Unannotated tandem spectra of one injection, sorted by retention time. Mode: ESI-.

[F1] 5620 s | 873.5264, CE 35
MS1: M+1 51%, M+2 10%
* 813.4824 -> 100
* 827.3432 -> 72
* 812.8580 -> 21
* 793.1494 -> 7
* 325.3665 -> 6
* 643.1628 -> 6
* 784.6823 -> 6
* 855.1410 -> 6
* 829.0541 -> 5
* 496.7288 -> 4

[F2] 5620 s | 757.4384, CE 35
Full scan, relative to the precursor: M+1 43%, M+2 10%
* 679.1240 -> 100
* 739.7589 -> 17
* 553.3326 -> 12
* 465.7854 -> 12
* 571.7513 -> 9
* 713.3866 -> 7
* 510.3286 -> 7
* 673.2368 -> 6
* 699.2009 -> 6
* 696.2763 -> 5
* 557.6203 -> 5
* 583.1255 -> 5
* 737.8514 -> 5
* 747.6349 -> 5
* 710.8589 -> 5
* 685.2277 -> 5
* 689.5844 -> 5
* 520.9540 -> 5
* 353.3369 -> 4
* 535.4531 -> 4
* 401.0172 -> 4
* 459.2664 -> 4

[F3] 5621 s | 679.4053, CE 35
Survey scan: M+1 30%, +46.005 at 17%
* 635.2387 -> 100
* 211.0682 -> 69
* 249.2826 -> 49
* 447.2276 -> 39
* 660.5579 -> 34
* 429.4138 -> 32
* 661.5560 -> 25
* 485.0585 -> 19
* 605.2225 -> 18
* 619.8134 -> 12
* 415.3540 -> 11
* 423.3203 -> 8
* 633.7675 -> 7
* 642.9072 -> 7
* 561.5656 -> 6
* 609.0717 -> 5
* 461.6562 -> 5
* 393.0486 -> 5
* 616.6683 -> 4
* 480.9249 -> 4

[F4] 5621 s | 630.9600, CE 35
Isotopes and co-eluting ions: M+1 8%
* 279.3212 -> 100
* 381.0094 -> 99
* 613.2350 -> 70
* 431.0395 -> 69
* 585.1245 -> 68
* 587.5480 -> 66
* 280.8019 -> 58
* 612.1956 -> 43
* 611.1017 -> 40
* 319.0359 -> 33
* 584.0685 -> 31
* 593.2740 -> 30
* 597.2254 -> 30
* 524.1557 -> 28
* 563.3804 -> 27
* 573.3732 -> 25
* 594.1873 -> 25
* 331.3289 -> 23
* 369.2629 -> 23
* 542.3763 -> 22
* 586.0221 -> 22
* 469.1156 -> 21
* 481.1801 -> 19
* 571.9522 -> 18
* 531.2963 -> 17
* 269.0961 -> 16
* 554.0816 -> 16
* 571.1446 -> 15

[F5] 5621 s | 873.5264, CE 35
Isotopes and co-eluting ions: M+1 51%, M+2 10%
* 814.4167 -> 100
* 828.4307 -> 69
* 726.1784 -> 5

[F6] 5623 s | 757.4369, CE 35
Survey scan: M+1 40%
* 679.1353 -> 100
* 738.7450 -> 31
* 739.4942 -> 25
* 713.5960 -> 18
* 606.1417 -> 15
* 686.9829 -> 15
* 301.3765 -> 14
* 716.9457 -> 13
* 720.6913 -> 11
* 673.0439 -> 11
* 736.4200 -> 9
* 429.0836 -> 9
* 557.1168 -> 9
* 671.2031 -> 8
* 617.1741 -> 8
* 657.4669 -> 7
* 669.3871 -> 7
* 710.4959 -> 6
* 427.1219 -> 6
* 327.2305 -> 6
* 737.2486 -> 6
* 298.0591 -> 6
* 517.4539 -> 5
* 667.2014 -> 5
* 565.4546 -> 5
* 605.2371 -> 4
* 697.8257 -> 4
* 547.2726 -> 4

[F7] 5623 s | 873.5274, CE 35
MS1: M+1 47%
* 827.3842 -> 100
* 813.5728 -> 96
* 812.9467 -> 18
* 829.0030 -> 15
* 325.1809 -> 13
* 601.3420 -> 10
* 855.4743 -> 5
* 689.0317 -> 5

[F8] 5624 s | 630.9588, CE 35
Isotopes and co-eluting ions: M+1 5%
* 587.4041 -> 100
* 563.3069 -> 94
* 585.3179 -> 65
* 612.3969 -> 41
* 219.0846 -> 31
* 331.0181 -> 30
* 613.3184 -> 29
* 610.8906 -> 27
* 431.0483 -> 24
* 448.0751 -> 22
* 522.2534 -> 19
* 351.1749 -> 18
* 369.2217 -> 17
* 584.1310 -> 17
* 199.0294 -> 16
* 337.1813 -> 16
* 365.1455 -> 16
* 490.3420 -> 15
* 597.5561 -> 14
* 571.6541 -> 14
* 551.3466 -> 14
* 427.4030 -> 14
* 529.5526 -> 13
* 578.9551 -> 13
* 503.2484 -> 13
* 281.1488 -> 13
* 557.4464 -> 13
* 570.8317 -> 12

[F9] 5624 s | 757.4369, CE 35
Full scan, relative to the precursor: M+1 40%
* 680.1213 -> 100
* 712.5834 -> 63
* 507.3148 -> 31
* 691.2717 -> 28
* 698.2950 -> 18
* 704.5067 -> 16
* 671.4185 -> 15
* 702.8712 -> 14
* 684.6735 -> 12
* 660.7123 -> 11
* 573.0021 -> 9
* 597.4947 -> 9
* 447.4996 -> 8
* 476.2759 -> 8
* 501.1677 -> 7
* 669.9612 -> 7
* 674.6093 -> 6
* 379.6591 -> 6
* 695.7800 -> 5
* 292.9611 -> 5
* 635.0208 -> 5
* 385.4288 -> 5
* 722.7315 -> 4
* 531.5910 -> 4
* 693.1536 -> 4

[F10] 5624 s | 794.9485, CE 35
* 730.9493 -> 100
* 748.5932 -> 19
* 776.4147 -> 4

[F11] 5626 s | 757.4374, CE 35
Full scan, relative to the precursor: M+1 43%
* 680.0656 -> 100
* 712.4700 -> 58
* 692.9853 -> 55
* 666.0208 -> 43
* 713.8766 -> 26
* 711.5338 -> 21
* 529.7180 -> 21
* 659.3166 -> 13
* 249.3102 -> 13
* 531.4503 -> 12
* 715.1227 -> 11
* 726.6681 -> 9
* 508.3974 -> 8
* 668.9852 -> 7
* 710.4891 -> 7
* 717.0441 -> 7
* 435.2313 -> 7
* 424.1923 -> 7
* 448.3624 -> 7
* 555.5318 -> 7
* 622.4489 -> 7
* 730.1307 -> 7
* 720.3029 -> 6
* 722.0945 -> 6
* 697.8776 -> 5
* 741.4484 -> 5
* 521.1790 -> 4
* 718.1996 -> 4

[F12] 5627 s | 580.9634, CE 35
* 563.5250 -> 100
* 562.3317 -> 56
* 331.0167 -> 29
* 281.1402 -> 28
* 534.6004 -> 25
* 536.3207 -> 23
* 519.6087 -> 22
* 501.5690 -> 20
* 382.0557 -> 18
* 436.3329 -> 16
* 493.4060 -> 16
* 380.9188 -> 15
* 522.9214 -> 14
* 561.2205 -> 13
* 219.2043 -> 12
* 325.0613 -> 12
* 515.3603 -> 12
* 549.4750 -> 11
* 545.8312 -> 11
* 537.5025 -> 10
* 241.1822 -> 10
* 340.4091 -> 9
* 369.2532 -> 9
* 545.1586 -> 9
* 332.0739 -> 9
* 395.4884 -> 8
* 430.9061 -> 8
* 423.4968 -> 8

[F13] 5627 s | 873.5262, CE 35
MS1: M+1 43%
* 814.2953 -> 100
* 828.3087 -> 57
* 856.2783 -> 12
* 546.1129 -> 9
* 367.2400 -> 6
* 767.5716 -> 6
* 737.5689 -> 6
* 830.0897 -> 5
* 828.9466 -> 5
* 658.2560 -> 4

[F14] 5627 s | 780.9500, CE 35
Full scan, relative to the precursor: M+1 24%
* 762.3757 -> 100
* 737.4699 -> 65
* 281.0291 -> 43
* 744.5683 -> 42
* 763.5475 -> 41
* 469.1722 -> 32
* 319.0763 -> 27
* 477.2825 -> 24
* 530.9561 -> 20
* 607.6658 -> 19
* 721.6714 -> 18
* 734.0690 -> 18
* 749.4654 -> 18
* 567.4734 -> 17
* 447.2621 -> 17
* 748.1277 -> 16
* 507.0786 -> 16
* 705.5339 -> 15
* 631.0350 -> 15
* 368.8772 -> 15
* 605.1617 -> 12
* 652.6603 -> 12
* 496.7936 -> 12
* 269.1723 -> 11
* 630.3784 -> 11
* 691.5331 -> 11
* 430.9534 -> 10
* 331.2062 -> 10

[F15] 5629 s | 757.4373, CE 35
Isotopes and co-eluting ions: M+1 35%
* 712.5589 -> 100
* 680.2349 -> 86
* 691.8140 -> 21
* 739.8212 -> 15
* 714.9841 -> 13
* 655.7548 -> 13
* 739.1769 -> 11
* 605.3152 -> 11
* 711.7307 -> 10
* 694.1962 -> 9
* 503.0900 -> 8
* 430.3143 -> 8
* 702.5156 -> 8
* 673.7030 -> 7
* 714.1687 -> 7
* 555.6542 -> 7
* 730.1577 -> 6
* 734.9073 -> 6
* 365.3368 -> 6
* 354.1396 -> 6
* 542.3012 -> 6
* 522.3502 -> 6
* 711.0287 -> 5
* 539.3604 -> 5
* 465.8394 -> 5

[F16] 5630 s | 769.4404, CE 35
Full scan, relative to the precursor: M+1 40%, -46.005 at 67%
* 293.2383 -> 100
* 311.1619 -> 68
* 267.2169 -> 53
* 491.1292 -> 43
* 709.2632 -> 24
* 279.1029 -> 22
* 732.9914 -> 16
* 726.0128 -> 14
* 429.3206 -> 14
* 275.2941 -> 13
* 733.6022 -> 12
* 475.0926 -> 11
* 727.6279 -> 11
* 751.3523 -> 9
* 280.2455 -> 9
* 701.3505 -> 8
* 282.9667 -> 8
* 294.0211 -> 7
* 685.2083 -> 7
* 383.2865 -> 7
* 706.9634 -> 7
* 623.4435 -> 7
* 508.6713 -> 6
* 611.2477 -> 6
* 723.2440 -> 6
* 715.1302 -> 6
* 277.1862 -> 6
* 539.9765 -> 6

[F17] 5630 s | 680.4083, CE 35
* 211.1389 -> 100
* 661.6223 -> 80
* 447.1280 -> 67
* 250.1158 -> 50
* 636.3242 -> 36
* 281.1043 -> 35
* 249.1932 -> 34
* 448.2404 -> 31
* 634.4962 -> 28
* 644.3906 -> 23
* 381.0581 -> 23
* 662.5885 -> 21
* 430.1606 -> 21
* 635.7171 -> 19
* 429.2295 -> 18
* 486.2496 -> 17
* 589.5980 -> 16
* 330.9844 -> 16
* 605.7221 -> 16
* 615.9218 -> 14
* 418.8867 -> 14
* 543.1943 -> 14
* 622.8480 -> 14
* 617.6979 -> 13
* 621.7170 -> 12
* 578.4809 -> 12
* 650.6984 -> 11
* 524.4529 -> 11

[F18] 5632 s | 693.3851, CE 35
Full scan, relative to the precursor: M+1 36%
* 461.2688 -> 100
* 674.7275 -> 35
* 443.3755 -> 29
* 633.6716 -> 23
* 225.1865 -> 19
* 253.0227 -> 17
* 649.4764 -> 15
* 675.7697 -> 13
* 249.1173 -> 13
* 672.9765 -> 13
* 207.0845 -> 11
* 462.4284 -> 11
* 657.4872 -> 11
* 603.5815 -> 8
* 485.0325 -> 7
* 615.4512 -> 7
* 415.4678 -> 7
* 594.1401 -> 6
* 655.3461 -> 6
* 661.1752 -> 6
* 631.6481 -> 6
* 487.2124 -> 6
* 656.4080 -> 6
* 513.3760 -> 5
* 624.0478 -> 5
* 646.9300 -> 5
* 509.5204 -> 5
* 581.7948 -> 5

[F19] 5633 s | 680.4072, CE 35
* 249.1716 -> 100
* 211.0305 -> 89
* 447.9875 -> 65
* 636.2032 -> 60
* 661.7495 -> 50
* 212.1346 -> 44
* 481.0426 -> 30
* 415.8494 -> 30
* 429.1976 -> 30
* 430.3267 -> 29
* 662.7289 -> 28
* 621.2715 -> 27
* 617.5345 -> 26
* 250.2063 -> 22
* 380.9838 -> 20
* 635.1984 -> 19
* 634.2298 -> 18
* 565.7328 -> 17
* 605.9977 -> 16
* 618.3865 -> 15
* 644.1179 -> 15
* 607.8054 -> 15
* 616.0655 -> 14
* 308.1359 -> 13
* 660.1360 -> 13
* 595.8941 -> 13
* 637.4573 -> 12
* 622.5911 -> 12

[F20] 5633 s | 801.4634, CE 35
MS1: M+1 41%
* 780.9080 -> 100
* 783.1979 -> 99
* 470.9478 -> 88
* 741.6113 -> 68
* 679.1905 -> 63
* 456.3095 -> 54
* 759.5547 -> 52
* 743.4658 -> 40
* 713.5700 -> 37
* 469.2980 -> 34
* 699.4820 -> 32
* 543.1424 -> 29
* 541.6420 -> 28
* 569.4782 -> 27
* 410.3766 -> 27
* 733.1017 -> 25
* 545.1547 -> 24
* 460.8982 -> 24
* 599.5785 -> 21
* 461.6876 -> 20
* 571.4442 -> 19
* 784.4476 -> 19
* 673.1381 -> 18
* 633.0235 -> 18
* 697.4113 -> 17
* 739.9068 -> 17
* 341.1952 -> 17
* 721.1616 -> 15

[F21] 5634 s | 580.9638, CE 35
* 563.4210 -> 100
* 536.5886 -> 93
* 544.2315 -> 63
* 537.5278 -> 44
* 330.9321 -> 41
* 381.1035 -> 40
* 518.5569 -> 32
* 535.5377 -> 29
* 493.4814 -> 26
* 520.8629 -> 26
* 562.4716 -> 24
* 431.1790 -> 22
* 481.3865 -> 19
* 494.3783 -> 16
* 526.1803 -> 16
* 318.9670 -> 15
* 533.6675 -> 15
* 268.7632 -> 14
* 534.4751 -> 14
* 380.4017 -> 13
* 284.9086 -> 12
* 379.4471 -> 12
* 501.5000 -> 11
* 545.2419 -> 11
* 351.2601 -> 10
* 339.2074 -> 10
* 527.4909 -> 10
* 311.7288 -> 10

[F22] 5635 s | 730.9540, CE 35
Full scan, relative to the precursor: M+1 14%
* 281.0924 -> 100
* 531.1477 -> 86
* 695.3470 -> 86
* 279.2425 -> 68
* 369.0506 -> 67
* 278.2424 -> 61
* 431.2360 -> 60
* 499.2266 -> 56
* 548.8315 -> 51
* 686.6118 -> 50
* 563.0905 -> 42
* 641.2498 -> 40
* 581.1821 -> 40
* 712.3167 -> 40
* 418.8679 -> 38
* 422.4357 -> 36
* 684.4328 -> 34
* 694.3296 -> 33
* 318.7804 -> 29
* 331.2509 -> 29
* 605.2222 -> 27
* 713.3610 -> 27
* 685.5218 -> 26
* 469.0093 -> 26
* 383.3505 -> 26
* 465.2714 -> 26
* 513.8027 -> 25
* 415.1033 -> 24

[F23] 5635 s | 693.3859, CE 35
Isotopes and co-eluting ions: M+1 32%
* 461.3051 -> 100
* 675.7261 -> 28
* 443.2379 -> 25
* 413.4799 -> 23
* 225.2260 -> 17
* 253.1667 -> 12
* 674.7045 -> 11
* 633.7648 -> 11
* 371.4562 -> 10
* 249.3151 -> 10
* 489.3090 -> 10
* 207.1486 -> 8
* 648.1384 -> 8
* 299.3404 -> 6
* 607.6862 -> 6
* 548.2509 -> 5
* 676.4142 -> 5
* 277.2515 -> 5
* 619.5482 -> 4
* 521.1612 -> 4

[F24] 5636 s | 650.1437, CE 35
* 631.4012 -> 100
* 606.2830 -> 73
* 605.4037 -> 58
* 573.5522 -> 21
* 632.3961 -> 20
* 592.3017 -> 18
* 603.7116 -> 14
* 581.6131 -> 14
* 587.9098 -> 13
* 389.2465 -> 11
* 614.6659 -> 11
* 591.1154 -> 11
* 613.5328 -> 9
* 554.2486 -> 8
* 467.1428 -> 8
* 572.8228 -> 8
* 564.1993 -> 8
* 551.7717 -> 7
* 465.4702 -> 7
* 558.0433 -> 7
* 527.7455 -> 7
* 577.5603 -> 6
* 582.2559 -> 6
* 590.2338 -> 6
* 633.5505 -> 5
* 413.7209 -> 5
* 574.4966 -> 5
* 480.4579 -> 5

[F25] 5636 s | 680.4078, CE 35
* 211.1390 -> 100
* 249.2426 -> 88
* 662.6783 -> 54
* 430.4048 -> 52
* 212.2348 -> 46
* 636.3649 -> 46
* 448.2836 -> 45
* 250.2268 -> 44
* 447.2875 -> 43
* 429.4329 -> 33
* 484.9448 -> 24
* 661.7200 -> 23
* 331.0355 -> 22
* 635.5517 -> 17
* 619.7296 -> 15
* 615.9007 -> 15
* 253.0852 -> 13
* 621.6613 -> 13
* 280.9605 -> 13
* 590.8381 -> 12
* 644.1793 -> 12
* 499.6856 -> 11
* 293.2163 -> 10
* 531.0239 -> 10
* 566.7328 -> 9
* 573.1198 -> 8
* 634.3619 -> 8
* 538.5605 -> 7

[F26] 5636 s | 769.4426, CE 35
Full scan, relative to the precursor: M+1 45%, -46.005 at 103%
* 293.2989 -> 100
* 311.2686 -> 91
* 267.2743 -> 48
* 491.3992 -> 31
* 475.3552 -> 26
* 429.2267 -> 23
* 447.2465 -> 17
* 751.4780 -> 13
* 735.5629 -> 11
* 664.8547 -> 11
* 725.1312 -> 10
* 720.9774 -> 10
* 489.1990 -> 8
* 748.8721 -> 7
* 631.1630 -> 7
* 685.6612 -> 6
* 294.0039 -> 6
* 597.0500 -> 5
* 233.1692 -> 4
* 312.1122 -> 4
* 275.0954 -> 4

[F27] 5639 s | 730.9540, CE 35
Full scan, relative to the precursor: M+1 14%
* 531.0796 -> 100
* 331.0916 -> 88
* 380.9646 -> 63
* 663.1771 -> 62
* 281.1713 -> 55
* 469.2643 -> 48
* 684.3063 -> 48
* 581.0154 -> 43
* 369.0220 -> 42
* 431.0711 -> 39
* 477.6671 -> 34
* 571.4168 -> 31
* 279.2850 -> 29
* 686.4969 -> 29
* 218.9911 -> 28
* 269.1557 -> 26
* 712.5473 -> 24
* 481.1701 -> 22
* 225.0905 -> 20
* 713.3905 -> 19
* 572.9571 -> 18
* 694.1574 -> 18
* 687.4114 -> 18
* 673.3419 -> 18
* 417.2330 -> 16
* 293.2563 -> 16
* 633.2604 -> 16
* 667.4248 -> 15

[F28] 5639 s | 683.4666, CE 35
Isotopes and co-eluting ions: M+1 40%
* 277.2440 -> 100
* 255.2906 -> 47
* 664.7786 -> 17
* 423.2814 -> 14
* 279.1969 -> 12
* 467.3835 -> 6
* 649.3206 -> 6
* 447.3669 -> 6
* 636.6623 -> 5
* 639.2681 -> 5
* 665.5057 -> 4

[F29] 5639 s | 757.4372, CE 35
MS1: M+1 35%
* 713.4709 -> 100
* 741.3339 -> 68
* 681.2364 -> 33
* 712.4521 -> 28
* 661.2947 -> 24
* 745.4213 -> 21
* 740.3126 -> 18
* 739.3307 -> 18
* 691.1598 -> 16
* 695.1799 -> 15
* 603.5191 -> 15
* 312.8871 -> 15
* 351.1157 -> 14
* 434.2981 -> 14
* 491.0016 -> 13
* 327.0820 -> 11
* 289.2865 -> 11
* 596.6380 -> 9
* 705.1404 -> 9
* 716.0150 -> 8
* 413.2606 -> 8
* 527.2535 -> 8
* 507.2886 -> 7
* 505.1564 -> 7
* 643.0923 -> 6
* 517.4780 -> 6
* 731.3329 -> 6
* 393.4402 -> 6

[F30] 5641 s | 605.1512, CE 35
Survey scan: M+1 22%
* 269.0496 -> 100
* 563.1395 -> 74
* 545.1128 -> 39
* 473.1528 -> 25
* 311.2190 -> 5
* 587.0776 -> 5
* 443.1234 -> 4

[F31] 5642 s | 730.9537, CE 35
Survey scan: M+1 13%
* 713.6505 -> 100
* 712.6420 -> 91
* 380.7736 -> 75
* 476.2692 -> 60
* 269.1044 -> 51
* 331.1009 -> 43
* 685.5654 -> 43
* 319.0457 -> 42
* 715.5737 -> 42
* 642.4700 -> 41
* 646.3199 -> 32
* 419.1973 -> 31
* 668.8173 -> 31
* 431.1916 -> 29
* 430.2682 -> 28
* 219.0857 -> 27
* 632.0307 -> 27
* 647.0074 -> 27
* 479.3517 -> 23
* 507.4239 -> 23
* 490.1619 -> 23
* 382.1473 -> 22
* 531.0968 -> 22
* 629.0840 -> 22
* 340.3168 -> 21
* 563.4979 -> 21
* 613.9339 -> 21
* 581.2133 -> 18

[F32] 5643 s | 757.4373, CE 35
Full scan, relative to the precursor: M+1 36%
* 713.4908 -> 100
* 681.1959 -> 69
* 654.8713 -> 38
* 741.0922 -> 30
* 675.2758 -> 27
* 507.4793 -> 20
* 250.1772 -> 17
* 712.4459 -> 17
* 738.8635 -> 16
* 715.5365 -> 15
* 585.0500 -> 14
* 692.2642 -> 14
* 431.2861 -> 11
* 391.4567 -> 9
* 601.1506 -> 8
* 429.7358 -> 8
* 679.7491 -> 8
* 571.0322 -> 8
* 371.1285 -> 8
* 673.2916 -> 7
* 416.4221 -> 7
* 721.2785 -> 7
* 742.4457 -> 6
* 415.4273 -> 6
* 435.6685 -> 6
* 695.6698 -> 6
* 569.3375 -> 5
* 699.5349 -> 5

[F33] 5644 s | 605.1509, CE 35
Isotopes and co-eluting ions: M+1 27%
* 269.2027 -> 100
* 563.1400 -> 76
* 473.1044 -> 33
* 545.1201 -> 29
* 443.2186 -> 7
* 311.0509 -> 6
* 587.3581 -> 5

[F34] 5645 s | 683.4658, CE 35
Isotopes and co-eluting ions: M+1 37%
* 277.2847 -> 100
* 279.2653 -> 22
* 423.3524 -> 20
* 253.1855 -> 9
* 636.9510 -> 9
* 665.4418 -> 8
* 603.4555 -> 5
* 663.0755 -> 5

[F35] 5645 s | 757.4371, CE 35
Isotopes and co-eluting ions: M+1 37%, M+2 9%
* 713.3866 -> 100
* 681.1126 -> 54
* 715.4116 -> 21
* 741.4435 -> 20
* 699.2927 -> 19
* 655.0840 -> 15
* 250.1085 -> 14
* 712.0800 -> 11
* 675.0815 -> 10
* 659.4632 -> 8
* 524.3687 -> 8
* 591.7547 -> 8
* 479.1781 -> 7
* 489.0002 -> 7
* 611.1182 -> 7
* 523.4010 -> 6
* 517.2411 -> 6
* 373.3821 -> 6
* 535.3815 -> 6
* 661.4427 -> 6
* 638.9744 -> 6
* 691.5805 -> 5
* 649.5062 -> 5
* 491.7335 -> 5
* 743.3229 -> 5
* 720.7308 -> 5
* 428.7407 -> 5
* 562.3299 -> 5

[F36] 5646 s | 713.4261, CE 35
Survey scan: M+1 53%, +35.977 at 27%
* 693.1011 -> 100
* 459.3851 -> 87
* 279.1680 -> 82
* 431.4461 -> 65
* 695.3265 -> 59
* 711.4882 -> 56
* 393.0280 -> 55
* 645.3190 -> 51
* 310.9951 -> 41
* 281.3101 -> 41
* 280.1907 -> 40
* 515.3356 -> 37
* 461.1223 -> 36
* 463.3041 -> 35
* 411.7542 -> 35
* 363.1787 -> 34
* 677.2708 -> 32
* 678.0136 -> 31
* 567.6497 -> 29
* 583.2034 -> 28
* 667.2956 -> 27
* 527.2719 -> 27
* 640.6413 -> 26
* 589.4106 -> 26
* 477.2568 -> 25
* 468.2420 -> 25
* 325.1559 -> 25
* 655.5075 -> 25

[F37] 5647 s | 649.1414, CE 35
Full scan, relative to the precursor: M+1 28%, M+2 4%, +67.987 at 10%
* 605.1395 -> 100
* 631.2068 -> 20
* 573.3286 -> 14
* 630.1143 -> 10
* 591.3766 -> 7
* 445.3380 -> 5
* 477.3246 -> 4

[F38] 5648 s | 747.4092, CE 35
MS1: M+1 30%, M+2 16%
* 509.4462 -> 100
* 729.1837 -> 50
* 678.7178 -> 46
* 733.6398 -> 37
* 465.4838 -> 36
* 702.7171 -> 35
* 605.2375 -> 31
* 711.2557 -> 29
* 417.4320 -> 25
* 491.4363 -> 23
* 387.3221 -> 21
* 629.6335 -> 20
* 510.4719 -> 18
* 687.5234 -> 16
* 601.1382 -> 16
* 703.5887 -> 16
* 483.0109 -> 16
* 701.0574 -> 15
* 729.8231 -> 15
* 673.4780 -> 14
* 713.4250 -> 14
* 547.7327 -> 14
* 680.8519 -> 13
* 730.4600 -> 13
* 675.8724 -> 13
* 684.6026 -> 13
* 731.7016 -> 13
* 508.3512 -> 12

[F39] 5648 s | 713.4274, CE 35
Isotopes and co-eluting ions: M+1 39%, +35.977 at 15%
* 693.0576 -> 100
* 694.6711 -> 68
* 451.4277 -> 59
* 677.7110 -> 53
* 459.4976 -> 51
* 695.4617 -> 47
* 698.8988 -> 36
* 573.4271 -> 32
* 473.9658 -> 31
* 449.3980 -> 30
* 393.1937 -> 29
* 410.2849 -> 28
* 599.2624 -> 23
* 271.8302 -> 23
* 469.5016 -> 23
* 650.4024 -> 23
* 637.7932 -> 22
* 631.4274 -> 22
* 577.1797 -> 22
* 609.3066 -> 22
* 668.8263 -> 22
* 623.3156 -> 20
* 327.3350 -> 19
* 463.3794 -> 17
* 453.3768 -> 16
* 628.6374 -> 16
* 537.1345 -> 16
* 666.6870 -> 16

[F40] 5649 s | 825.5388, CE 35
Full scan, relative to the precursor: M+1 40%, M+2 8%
* 765.4404 -> 100
* 269.1282 -> 64
* 693.3523 -> 22
* 545.2801 -> 18
* 563.1950 -> 15
* 804.8863 -> 13
* 270.3365 -> 5
* 695.5016 -> 5
* 768.0959 -> 5
* 442.9174 -> 5
* 622.5068 -> 5
* 675.4043 -> 4
* 805.8425 -> 4
* 781.3007 -> 4

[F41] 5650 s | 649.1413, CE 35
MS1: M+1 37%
* 605.2405 -> 100
* 631.3558 -> 14
* 573.4536 -> 11
* 587.0270 -> 5
* 613.1732 -> 5
* 630.5369 -> 5

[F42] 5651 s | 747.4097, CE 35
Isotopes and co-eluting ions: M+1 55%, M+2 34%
* 281.3137 -> 100
* 255.2154 -> 71
* 686.1769 -> 52
* 491.2913 -> 40
* 511.1749 -> 38
* 729.8228 -> 36
* 711.4436 -> 32
* 605.3546 -> 27
* 421.0265 -> 26
* 417.2964 -> 25
* 567.3777 -> 22
* 679.3863 -> 21
* 701.5711 -> 21
* 537.2833 -> 18
* 519.1322 -> 18
* 687.7087 -> 17
* 728.7168 -> 17
* 617.7416 -> 16
* 560.9850 -> 15
* 623.5367 -> 14
* 508.8669 -> 13
* 690.6310 -> 12
* 500.5305 -> 11
* 597.7363 -> 11
* 391.2671 -> 11
* 680.9816 -> 10
* 403.7890 -> 10
* 688.8354 -> 9

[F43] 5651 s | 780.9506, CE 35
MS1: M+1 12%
* 762.4811 -> 100
* 763.3780 -> 63
* 736.3576 -> 36
* 720.7618 -> 35
* 737.3216 -> 28
* 331.0153 -> 24
* 734.5448 -> 23
* 631.0129 -> 21
* 280.9840 -> 19
* 735.5419 -> 17
* 456.3330 -> 17
* 733.3976 -> 13
* 381.0196 -> 13
* 580.8820 -> 12
* 671.5295 -> 12
* 761.1346 -> 12
* 743.9620 -> 10
* 219.0698 -> 10
* 481.1937 -> 10
* 766.2990 -> 10
* 709.6606 -> 10
* 366.4081 -> 8
* 706.0732 -> 7
* 268.9885 -> 7
* 714.5876 -> 7
* 358.2918 -> 7
* 536.4627 -> 7
* 722.4710 -> 7

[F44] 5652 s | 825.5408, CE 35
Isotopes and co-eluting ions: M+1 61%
* 765.3125 -> 100
* 269.1306 -> 44
* 563.3160 -> 22
* 693.5453 -> 16
* 545.3128 -> 7
* 721.2807 -> 7
* 804.6956 -> 6
* 270.1286 -> 5
* 805.5071 -> 5
* 779.2271 -> 4

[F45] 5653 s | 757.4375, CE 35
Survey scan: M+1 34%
* 679.1071 -> 100
* 738.8307 -> 6

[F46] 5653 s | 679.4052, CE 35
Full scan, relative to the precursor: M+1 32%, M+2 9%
* 211.1808 -> 100
* 249.2545 -> 76
* 447.3199 -> 59
* 429.2919 -> 45
* 635.1056 -> 37
* 485.1996 -> 16
* 633.2771 -> 13
* 661.6452 -> 11
* 443.4866 -> 10
* 557.3227 -> 9
* 660.8423 -> 8
* 415.4583 -> 7
* 253.1390 -> 6
* 617.5510 -> 6
* 563.2586 -> 5
* 605.2185 -> 5
* 593.0137 -> 5
* 643.4738 -> 5

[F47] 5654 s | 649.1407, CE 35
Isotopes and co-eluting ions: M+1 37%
* 605.2065 -> 100
* 631.3614 -> 46
* 587.6689 -> 16
* 612.7138 -> 10
* 573.4056 -> 8
* 644.4000 -> 5
* 248.8926 -> 5
* 603.2149 -> 5
* 413.2360 -> 4
* 593.5324 -> 4
* 479.2499 -> 4

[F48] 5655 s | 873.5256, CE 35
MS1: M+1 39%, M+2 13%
* 813.4299 -> 100
* 827.4916 -> 44
* 826.8175 -> 7
* 828.7512 -> 5

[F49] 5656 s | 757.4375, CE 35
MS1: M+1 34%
* 679.2446 -> 100
* 697.5784 -> 5

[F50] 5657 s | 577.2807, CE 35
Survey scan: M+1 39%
* 559.1463 -> 100
* 179.1137 -> 51
* 379.4501 -> 45
* 515.1428 -> 34
* 533.2464 -> 33
* 397.3062 -> 29
* 354.1384 -> 29
* 533.8736 -> 26
* 516.6524 -> 23
* 531.2311 -> 19
* 337.0035 -> 15
* 520.4587 -> 13
* 541.0330 -> 13
* 535.4599 -> 13
* 517.3745 -> 13
* 406.9671 -> 13
* 503.4189 -> 12
* 255.0368 -> 12
* 369.4207 -> 12
* 548.7802 -> 12
* 279.2620 -> 12
* 213.1386 -> 11
* 499.4612 -> 11
* 485.2274 -> 11
* 455.9000 -> 10
* 393.4124 -> 10
* 521.4918 -> 10
* 361.4114 -> 9

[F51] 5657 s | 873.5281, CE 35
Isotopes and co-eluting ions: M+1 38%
* 813.5511 -> 100
* 827.4335 -> 80
* 828.8069 -> 9
* 853.1606 -> 6
* 742.9429 -> 6
* 697.4954 -> 5
* 635.3506 -> 4
* 590.9728 -> 4

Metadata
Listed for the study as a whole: Petroselinum crispum, blank sample
Instrument: LTQ-FT (Thermo Fisher Scientific)
This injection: treatment: greenhouse grown, 15N labeled; tissue: shoot; organism: Petroselinum crispum; cultivar: Paramount
Title: LC-MS analysis of parsley
